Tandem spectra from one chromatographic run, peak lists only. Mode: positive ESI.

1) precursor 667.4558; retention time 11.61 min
| M/Z | I % |
| ----- | ----- |
| 651.435 | 4 |
| 667.449 | 100 |

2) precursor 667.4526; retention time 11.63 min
| M/Z | I % |
| ----- | ----- |
| 380.243 | 2 |
| 467.314 | 3 |
| 496.324 | 2 |
| 510.558 | 2 |
| 651.441 | 3 |
| 651.775 | 3 |
| 667.452 | 100 |

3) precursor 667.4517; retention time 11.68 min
| M/Z | I % |
| ----- | ----- |
| 331.198 | 1 |
| 389.251 | 2 |
| 409.267 | 1 |
| 438.276 | 1 |
| 467.307 | 1 |
| 651.438 | 2 |
| 651.774 | 2 |
| 652.784 | 1 |
| 665.524 | 1 |
| 667.451 | 100 |

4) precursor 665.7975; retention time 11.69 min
| M/Z | I % |
| ----- | ----- |
| 371.238 | 29 |
| 389.254 | 50 |
| 409.271 | 40 |
| 409.762 | 32 |
| 438.286 | 29 |
| 447.290 | 32 |
| 496.335 | 48 |
| 651.447 | 53 |
| 651.771 | 100 |
| 652.104 | 43 |

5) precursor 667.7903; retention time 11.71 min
| M/Z | I % |
| ----- | ----- |
| 175.133 | 1 |
| 409.270 | 2 |
| 467.314 | 1 |
| 505.335 | 1 |
| 597.962 | 1 |
| 651.437 | 1 |
| 651.769 | 2 |
| 652.105 | 2 |
| 652.445 | 1 |
| 667.790 | 100 |

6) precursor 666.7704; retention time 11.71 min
| M/Z | I % |
| ----- | ----- |
| 380.250 | 3 |
| 409.263 | 3 |
| 447.291 | 4 |
| 496.319 | 4 |
| 505.331 | 4 |
| 632.085 | 2 |
| 651.432 | 4 |
| 651.776 | 6 |
| 652.103 | 4 |
| 666.772 | 100 |

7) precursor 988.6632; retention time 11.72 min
| M/Z | I % |
| ----- | ----- |
| 233.175 | 3 |
| 986.702 | 4 |
| 988.661 | 100 |

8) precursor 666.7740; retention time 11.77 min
| M/Z | I % |
| ----- | ----- |
| 313.208 | 4 |
| 496.340 | 3 |
| 505.341 | 4 |
| 510.562 | 4 |
| 533.319 | 3 |
| 551.322 | 4 |
| 621.427 | 4 |
| 651.442 | 4 |
| 652.434 | 4 |
| 666.771 | 100 |

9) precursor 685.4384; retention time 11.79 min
| M/Z | I % |
| ----- | ----- |
| 683.439 | 1 |
| 685.438 | 100 |

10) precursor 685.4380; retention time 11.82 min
| M/Z | I % |
| ----- | ----- |
| 685.438 | 100 |

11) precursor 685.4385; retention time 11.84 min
| M/Z | I % |
| ----- | ----- |
| 685.438 | 100 |

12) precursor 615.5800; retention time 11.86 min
| M/Z | I % |
| ----- | ----- |
| 615.582 | 100 |

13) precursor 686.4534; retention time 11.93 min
| M/Z | I % |
| ----- | ----- |
| 423.268 | 2 |
| 423.767 | 2 |
| 481.311 | 2 |
| 481.819 | 2 |
| 534.329 | 2 |
| 670.790 | 4 |
| 671.116 | 5 |
| 671.462 | 4 |
| 671.789 | 2 |
| 686.453 | 100 |

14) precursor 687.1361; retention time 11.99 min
| M/Z | I % |
| ----- | ----- |
| 175.984 | 1 |
| 351.223 | 1 |
| 423.266 | 2 |
| 559.523 | 1 |
| 591.378 | 1 |
| 616.504 | 1 |
| 670.778 | 3 |
| 671.133 | 2 |
| 685.437 | 12 |
| 687.137 | 100 |

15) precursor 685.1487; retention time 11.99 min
| M/Z | I % |
| ----- | ----- |
| 423.266 | 39 |
| 467.316 | 51 |
| 496.327 | 37 |
| 505.337 | 40 |
| 510.339 | 40 |
| 554.876 | 37 |
| 615.489 | 79 |
| 670.776 | 69 |
| 671.123 | 100 |
| 683.433 | 54 |

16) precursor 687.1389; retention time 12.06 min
| M/Z | I % |
| ----- | ----- |
| 409.269 | 1 |
| 438.287 | 1 |
| 447.299 | 1 |
| 616.498 | 1 |
| 621.411 | 1 |
| 685.438 | 6 |
| 687.137 | 100 |

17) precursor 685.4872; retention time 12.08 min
| M/Z | I % |
| ----- | ----- |
| 157.105 | 23 |
| 380.249 | 27 |
| 409.268 | 35 |
| 438.294 | 31 |
| 447.292 | 22 |
| 496.330 | 21 |
| 615.501 | 100 |
| 616.503 | 31 |
| 680.280 | 23 |
| 683.419 | 22 |

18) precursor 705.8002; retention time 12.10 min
| M/Z | I % |
| ----- | ----- |
| 539.358 | 5 |
| 686.799 | 13 |
| 687.140 | 11 |
| 687.468 | 10 |
| 690.463 | 9 |
| 705.801 | 100 |

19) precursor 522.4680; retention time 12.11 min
| M/Z | I % |
| ----- | ----- |
| 119.085 | 37 |
| 145.101 | 36 |
| 239.179 | 97 |
| 265.195 | 56 |
| 318.317 | 45 |
| 519.261 | 45 |
| 520.553 | 49 |
| 520.588 | 100 |

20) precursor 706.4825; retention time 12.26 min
| M/Z | I % |
| ----- | ----- |
| 525.359 | 2 |
| 690.141 | 4 |
| 690.464 | 5 |
| 706.483 | 100 |

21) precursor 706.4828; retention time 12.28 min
| M/Z | I % |
| ----- | ----- |
| 117.091 | 2 |
| 438.292 | 2 |
| 563.377 | 2 |
| 706.482 | 100 |

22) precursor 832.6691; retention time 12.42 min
| M/Z | I % |
| ----- | ----- |
| 184.072 | 1 |
| 832.666 | 100 |

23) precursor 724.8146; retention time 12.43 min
| M/Z | I % |
| ----- | ----- |
| 475.298 | 5 |
| 685.437 | 11 |
| 706.144 | 5 |
| 706.174 | 5 |
| 706.486 | 8 |
| 707.464 | 5 |
| 709.481 | 10 |
| 709.812 | 5 |
| 710.146 | 4 |
| 724.816 | 100 |

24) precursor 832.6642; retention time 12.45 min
| M/Z | I % |
| ----- | ----- |
| 184.072 | 1 |
| 832.664 | 100 |

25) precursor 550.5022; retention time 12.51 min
| M/Z | I % |
| ----- | ----- |
| 119.086 | 66 |
| 131.087 | 100 |
| 145.101 | 79 |
| 173.131 | 74 |
| 547.379 | 57 |
| 550.498 | 83 |

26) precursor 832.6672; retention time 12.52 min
| M/Z | I % |
| ----- | ----- |
| 184.074 | 10 |
| 832.664 | 100 |

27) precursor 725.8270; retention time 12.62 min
| M/Z | I % |
| ----- | ----- |
| 685.436 | 9 |
| 686.429 | 4 |
| 725.831 | 100 |

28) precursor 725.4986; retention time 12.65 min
| M/Z | I % |
| ----- | ----- |
| 685.429 | 7 |
| 686.439 | 3 |
| 725.494 | 100 |

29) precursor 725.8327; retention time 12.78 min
| M/Z | I % |
| ----- | ----- |
| 438.288 | 2 |
| 685.435 | 6 |
| 686.445 | 2 |
| 725.830 | 100 |

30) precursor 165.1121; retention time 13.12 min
| M/Z | I % |
| ----- | ----- |
| 83.062 | 18 |
| 107.058 | 9 |
| 109.075 | 8 |
| 123.090 | 24 |
| 124.086 | 100 |
| 125.083 | 10 |
| 147.089 | 9 |
| 148.086 | 16 |
| 149.092 | 8 |
| 165.112 | 8 |

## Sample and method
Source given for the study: food metagenome
Acquired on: maXis
Setting: solid material, frozen
Method: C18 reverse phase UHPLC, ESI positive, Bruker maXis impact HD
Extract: ethanol-water (19:1)
Material: Trout_raw
Dataset: GFOP - Food - Beverage - Data set 1
